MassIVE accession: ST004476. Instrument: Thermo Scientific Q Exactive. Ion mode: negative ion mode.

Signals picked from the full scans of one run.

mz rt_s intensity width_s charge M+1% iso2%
122.061 144 1.5e5 15 - - -
241.899 144 4.8e4 22 - - -
97.066 144 4.2e4 15 - - -
219.977 144 4.2e4 31 - - -
138.056 144 2.2e5 15 - - -
186.958 144 1.0e5 30 - - -
224.803 144 5.2e4 17 - - -
158.082 145 1.0e5 17 - - -
255.019 145 8.9e4 14 - - -
464.301 146 1.5e5 10 1 28 -
250.069 146 4.4e4 10 - - -
276.047 146 4.3e4 14 - - -
213.052 147 2.5e5 16 - - -
242.042 147 1.2e5 12 - - -
168.136 147 5.7e4 13 - - -
186.041 147 5.6e4 15 - - -
91.030 147 4.3e4 24 - - -
169.012 147 4.2e4 11 - - -
124.984 147 2.2e5 39 - - -
155.874 147 9.5e4 21 - - -
228.026 149 2.3e5 15 - - -
211.036 149 9.2e4 15 - - -
180.926 149 5.1e4 4 - - -
158.090 149 4.2e4 32 - - -
225.911 149 7.4e4 4 - - -
214.880 150 9.7e4 5 - - -
204.924 150 9.1e4 5 - - -
266.089 150 5.7e4 9 - - -
213.906 150 5.1e4 3 - - -
326.110 150 4.2e5 11 1 13 -
249.892 150 6.8e4 5 - - -
186.887 150 4.9e4 3 - - -
168.030 150 4.6e4 47 - - -
189.858 151 3.6e5 4 1 10 -
147.066 151 3.3e5 12 - - -
247.892 151 2.9e5 6 - - -
159.879 151 1.2e5 5 - - -
197.906 151 9.6e4 5 - - -
246.895 151 7.6e4 6 - - -
161.876 151 6.5e4 5 - - -
153.922 151 6.5e4 4 - - -
179.903 151 6.0e4 4 - - -
125.899 152 3.1e5 23 - - -
141.868 152 9.8e4 5 - - -
177.905 152 7.7e4 5 - - -
255.822 152 7.1e4 3 - - -
257.819 152 6.7e4 2 - - -
106.025 152 5.1e4 13 - - -
177.845 152 4.4e4 6 - - -
136.863 152 2.9e5 11 - - -
220.873 152 2.9e5 5 - - -
135.045 152 1.4e5 17 - - -
170.887 152 9.0e4 5 - - -
142.051 152 6.4e4 24 - - -
198.907 152 6.3e4 7 - - -
252.045 152 5.7e4 4 - - -
128.901 152 5.3e4 5 - - -
143.865 152 5.2e4 5 - - -
134.866 153 4.0e5 11 - - -
218.877 153 2.7e5 5 - - -
146.028 153 2.5e5 13 - - -
171.832 153 1.8e5 8 - - -
118.993 153 1.8e5 9 - - -
150.887 153 9.7e4 6 - - -
157.863 153 5.7e4 6 - - -
105.954 153 5.6e4 18 - - -
277.067 153 4.8e4 5 - - -
164.838 153 4.2e5 3 - - -
193.815 153 3.1e5 5 - - -
121.944 153 2.7e5 8 - - -
115.004 153 2.4e5 42 - - -
174.839 153 1.8e5 3 - - -
127.897 153 1.6e5 14 - - -
196.811 153 1.0e5 5 - - -
250.048 153 9.7e4 5 - - -
112.052 153 8.0e4 9 - - -
156.018 153 7.7e4 5 - - -
173.829 153 6.6e4 6 - - -
282.984 153 4.6e4 3 - - -
155.866 154 3.8e5 5 - - -
173.009 154 3.8e5 9 - - -
145.865 154 3.7e5 5 - - -
135.895 154 3.0e5 5 - - -
137.036 154 2.8e5 16 - - -
99.009 154 2.6e5 25 - - -
145.864 154 2.1e5 5 - - -
172.842 154 2.0e5 3 - - -
158.847 154 1.5e5 8 - - -
147.861 154 1.5e5 5 - - -
210.946 154 1.4e5 3 - - -
171.831 154 1.2e5 5 - - -
111.009 154 1.2e5 6 - - -
171.889 154 1.1e5 5 - - -
112.988 154 1.1e5 5 - - -
137.892 154 1.0e5 5 - - -
141.071 154 9.5e4 7 - - -
130.992 154 8.8e4 5 - - -
200.023 154 8.3e4 3 - - -
154.869 154 6.9e4 5 - - -
93.046 154 6.5e4 12 - - -
107.036 154 5.9e4 15 - - -
176.836 154 5.6e4 4 - - -
210.842 154 4.9e4 6 - - -
168.834 154 4.7e4 8 - - -
192.857 154 4.4e4 6 - - -
145.014 154 4.2e4 8 - - -
156.866 154 4.2e4 5 - - -
306.058 154 4.2e5 4 1 9 -
204.043 154 3.4e5 6 - - -
119.077 154 2.0e5 10 - - -
186.924 154 1.8e5 5 - - -
225.026 154 1.5e5 5 - - -
223.029 154 1.4e5 6 - - -
129.019 154 1.2e5 17 - - -
206.040 154 1.1e5 7 - - -
97.965 154 1.1e5 5 - - -
152.884 154 1.0e5 6 - - -
124.988 154 8.9e4 7 - - -
173.885 154 8.1e4 5 - - -
157.976 154 6.5e4 5 - - -
175.001 154 6.0e4 4 - - -
110.025 154 4.9e4 47 - - -
191.020 154 4.9e4 6 - - -
278.153 154 4.8e4 4 - - -
146.867 155 1.9e5 6 - - -
128.999 155 1.7e5 5 - - -
130.996 155 1.1e5 6 - - -
246.048 155 9.4e4 5 - - -
240.028 155 7.9e4 5 - - -
276.978 155 7.0e4 5 - - -
170.832 155 6.3e4 5 - - -
258.055 155 5.7e4 9 - - -
303.146 155 4.5e4 5 - - -
170.997 156 3.1e5 6 - - -
144.870 156 2.1e5 7 - - -
170.829 156 1.4e5 6 - - -
163.840 156 1.3e5 4 - - -
317.162 156 1.0e5 6 - - -
165.837 156 9.6e4 5 - - -
330.919 156 9.3e4 6 - - -
528.263 156 5.4e4 11 - - -
332.916 156 4.6e4 5 - - -
166.018 156 4.4e4 7 - - -
243.062 156 3.4e5 7 1 9 -
252.941 156 9.6e4 18 - - -
159.905 156 9.2e4 6 - - -
130.889 156 8.9e4 13 - - -
257.819 156 6.4e4 7 - - -
263.628 156 5.2e4 15 - - -
194.906 156 4.9e4 4 - - -
118.994 157 1.8e5 7 - - -
128.892 157 9.5e4 12 - - -
303.083 157 5.8e4 7 - - -
151.061 158 2.3e5 19 - - -
208.934 159 8.5e4 10 - - -
165.021 160 9.7e4 9 - - -
166.836 164 2.9e5 9 - - -
168.914 165 4.3e4 37 - - -
131.035 165 1.8e5 20 - - -
192.958 165 1.1e5 22 - - -
117.019 166 3.8e5 20 - - -
198.954 167 1.8e5 24 - - -
135.045 167 5.5e4 7 - - -
197.958 170 4.9e4 24 - - -
70.926 172 4.8e4 6 - - -
96.988 172 1.6e5 8 - - -
97.965 174 9.5e4 13 - - -
694.667 174 7.3e4 9 - - -
514.994 174 4.2e4 12 - - -
490.489 175 1.4e5 11 - - -
428.320 175 7.9e4 9 - - -
426.988 175 6.4e4 10 - - -
785.002 175 5.8e4 8 1 43 -
695.333 175 5.7e4 10 - - -
695.998 175 5.4e4 9 - - -
623.996 175 4.6e4 12 - - -
275.481 175 4.4e4 10 - - -
782.339 175 4.3e4 7 - - -
837.340 175 4.3e4 11 - - -
460.993 175 3.8e5 12 - - -
463.988 175 1.8e5 10 - - -
499.656 175 1.2e5 10 1 13 -
156.043 175 1.1e5 19 - - -
435.489 175 1.0e5 9 - - -
838.005 175 9.8e4 10 1 36 -
437.486 175 9.3e4 8 - - -
410.985 175 9.2e4 10 - - -
491.488 175 9.0e4 10 - - -
352.989 175 8.7e4 10 - - -
500.988 175 7.3e4 5 - - -
427.654 175 7.1e4 9 - - -
487.494 175 7.0e4 5 - - -
492.487 175 6.6e4 9 1 51 -
380.489 175 4.8e4 7 - - -
597.494 175 4.7e4 11 - - -
300.984 175 4.7e4 11 - - -
125.001 175 4.6e4 14 - - -
543.492 175 4.3e4 10 - - -
96.988 176 1.8e5 9 - - -
178.950 176 1.1e5 13 - - -
519.986 176 6.6e4 10 - - -
299.986 176 3.5e5 10 - - -
91.967 176 3.0e5 12 - - -
305.977 176 2.4e5 9 - - -
110.917 176 1.8e5 10 - - -
498.991 176 1.6e5 9 - - -
353.987 176 1.6e5 10 - - -
515.992 176 1.6e5 12 1 38 82
382.486 176 1.5e5 10 - - -
411.983 176 1.4e5 10 - - -
489.491 176 1.4e5 10 - - -
381.488 176 1.1e5 10 - - -
500.322 176 1.1e5 9 - - -
384.483 176 1.1e5 10 - - -
458.995 176 1.0e5 12 1 32 -
302.981 176 8.8e4 10 - - -
513.995 176 8.6e4 12 - - -
176.952 176 8.2e4 13 - - -
385.482 176 6.1e4 9 - - -
694.002 176 5.8e4 9 - - -
426.323 176 5.8e4 8 - - -
196.973 176 5.4e4 11 - - -
836.674 176 4.7e4 10 3 112 -
116.004 176 4.6e4 15 - - -
333.477 176 4.5e4 11 - - -
143.970 176 4.3e4 11 - - -
783.671 176 4.3e4 7 - - -
405.992 176 4.3e4 9 - - -
552.659 176 4.2e4 7 - - -
106.923 177 4.6e5 12 - - -
464.986 177 4.1e5 12 1 19 37
246.982 177 4.0e5 11 - - -
94.991 177 4.0e5 16 - - -
327.486 177 3.5e5 10 - - -
331.480 177 3.4e5 11 - - -
409.986 177 2.8e5 10 - - -
357.982 177 2.6e5 10 - - -
358.980 177 1.9e5 10 - - -
407.989 177 1.9e5 10 - - -
146.967 177 1.7e5 12 - - -
461.991 177 1.6e5 10 - - -
498.325 177 1.5e5 9 - - -
332.478 177 1.4e5 11 - - -
383.485 177 1.4e5 10 - - -
252.973 177 1.4e5 10 - - -
408.988 177 1.2e5 10 - - -
436.488 177 1.2e5 7 - - -
488.492 177 1.1e5 9 - - -
497.659 177 1.1e5 10 - - -
326.487 177 7.4e4 10 - - -
496.993 177 6.9e4 9 - - -
438.485 177 6.1e4 10 1 46 -
836.008 177 6.0e4 12 - - -
840.003 177 5.2e4 12 - - -
696.663 177 5.0e4 10 - - -
359.979 177 4.8e4 9 - - -
307.974 177 4.6e4 10 - - -
180.947 177 4.6e4 15 - - -
783.006 177 4.5e4 9 - - -
622.998 177 4.5e4 10 - - -
468.980 177 4.3e4 10 - - -
127.943 178 2.4e5 13 - - -
434.491 178 5.8e4 9 - - -
596.496 178 5.7e4 10 - - -
595.497 178 5.2e4 7 - - -
445.322 178 5.1e4 7 - - -
428.985 178 4.7e4 10 - - -
838.671 178 4.6e4 10 - - -
693.336 178 4.4e4 10 - - -
413.980 178 4.3e4 10 - - -
70.926 178 5.3e4 5 - - -
158.040 178 4.3e4 24 - - -
70.965 178 4.2e4 16 - - -
303.146 179 8.4e4 6 - - -
166.016 180 8.0e4 6 - - -
112.999 181 1.5e5 54 - - -
179.038 181 1.4e5 4 - - -
106.041 181 1.4e5 3 - - -
186.887 181 4.4e4 9 - - -
124.991 183 3.0e5 10 - - -
118.970 183 1.6e5 15 - - -
210.931 183 1.5e5 13 - - -
157.037 184 2.4e5 21 - - -
126.905 185 9.8e4 4 - - -
119.077 185 1.3e5 2 - - -
141.071 185 5.2e4 2 - - -
165.020 186 1.2e5 70 - - -
255.822 186 7.5e4 8 - - -
130.889 186 7.4e4 9 - - -
257.819 186 6.3e4 7 - - -
157.908 187 3.6e5 7 1 12 22
132.946 187 4.3e4 10 - - -
119.076 188 1.7e5 14 - - -
96.962 188 1.6e5 15 - - -
252.941 188 1.2e5 5 - - -
235.072 188 6.9e4 5 - - -
128.892 188 6.8e4 10 - - -
148.864 188 6.6e4 7 - - -
167.989 188 6.1e4 10 - - -
176.961 188 4.8e4 10 - - -
76.012 188 4.7e4 38 - - -
128.999 188 2.0e5 7 - - -
96.922 188 1.6e5 15 - - -
231.992 188 1.6e5 5 - - -
170.829 188 1.5e5 5 - - -
186.924 188 8.3e4 7 - - -
170.832 188 6.1e4 7 - - -
220.971 188 5.5e4 6 - - -
268.801 188 5.1e4 10 - - -
254.938 188 5.0e4 4 - - -
276.931 188 5.0e4 7 - - -
258.921 188 4.5e4 12 - - -
279.960 188 4.4e4 4 - - -
193.854 189 4.5e5 5 - - -
143.868 189 3.4e5 4 - - -
179.038 189 3.0e5 7 - - -
145.865 189 2.3e5 4 - - -
163.840 189 1.6e5 7 - - -
330.919 189 1.6e5 9 1 31 50
130.996 189 1.5e5 7 - - -
276.978 189 1.5e5 4 - - -
145.864 189 1.3e5 4 - - -
319.140 189 1.1e5 5 - - -
195.851 189 1.1e5 5 - - -
171.889 189 9.9e4 8 - - -
174.964 189 9.8e4 11 - - -
147.861 189 8.3e4 5 - - -
167.835 189 7.7e4 5 - - -
189.034 189 6.9e4 5 - - -
201.983 189 6.3e4 5 - - -
210.842 189 6.1e4 11 - - -
278.975 189 5.8e4 5 - - -
150.056 189 5.8e4 24 - - -
187.109 189 4.4e4 8 - - -
194.906 189 4.4e4 8 - - -
108.902 189 4.3e4 37 - - -
190.037 189 3.0e5 8 - - -
93.035 189 2.4e5 6 - - -
223.029 189 2.0e5 8 - - -
225.026 189 2.0e5 5 - - -
168.066 189 1.9e5 26 - - -
97.965 189 1.5e5 9 - - -
152.884 189 1.2e5 11 - - -
132.954 189 1.1e5 7 - - -
291.945 189 1.1e5 11 - - -
259.885 189 9.1e4 3 - - -
278.153 189 8.8e4 5 - - -
208.934 189 8.8e4 12 - - -
218.875 189 7.7e4 5 - - -
218.877 189 7.0e4 4 - - -
293.942 189 6.2e4 12 - - -
193.013 189 5.8e4 20 - - -
261.882 189 4.6e4 4 - - -
210.946 189 4.3e4 4 - - -
173.004 190 3.8e5 4 - - -
216.880 190 3.4e5 4 - - -
130.957 190 3.2e5 6 - - -
258.055 190 2.4e5 9 - - -
228.009 190 1.6e5 7 - - -
157.976 190 1.4e5 5 - - -
156.018 190 1.3e5 10 - - -
130.992 190 1.2e5 17 - - -
175.001 190 1.1e5 5 - - -
243.899 190 1.1e5 6 - - -
261.055 190 1.1e5 6 - - -
329.152 190 9.2e4 6 - - -
191.020 190 9.2e4 7 - - -
171.830 190 8.9e4 9 - - -
305.172 190 7.3e4 12 - - -
173.885 190 7.2e4 8 - - -
303.997 190 7.0e4 5 - - -
220.873 190 6.6e4 3 - - -
111.947 190 6.5e4 11 - - -
99.962 190 5.7e4 10 - - -
246.913 190 5.6e4 8 - - -
122.976 190 5.6e4 11 - - -
162.993 190 5.6e4 8 - - -
245.895 190 4.8e4 4 - - -
119.976 190 4.6e4 11 - - -
156.866 190 4.6e4 14 - - -
224.067 190 4.6e4 12 - - -
329.922 190 4.4e4 7 - - -
155.866 190 4.0e5 11 - - -
124.984 190 3.9e5 57 - - -
135.895 190 2.8e5 9 - - -
171.832 190 2.0e5 7 - - -
200.023 190 1.9e5 5 - - -
172.842 190 1.5e5 4 - - -
294.032 190 1.3e5 8 - - -
174.839 190 1.2e5 5 - - -
173.009 190 1.2e5 12 - - -
137.892 190 1.1e5 8 - - -
138.860 190 7.1e4 17 - - -
173.045 190 6.5e4 11 - - -
356.171 190 6.5e4 12 - - -
136.863 191 3.8e5 21 - - -
158.847 191 1.8e5 9 - - -
132.900 191 1.3e5 8 - - -
122.025 191 1.0e5 24 - - -
196.811 191 9.9e4 8 - - -
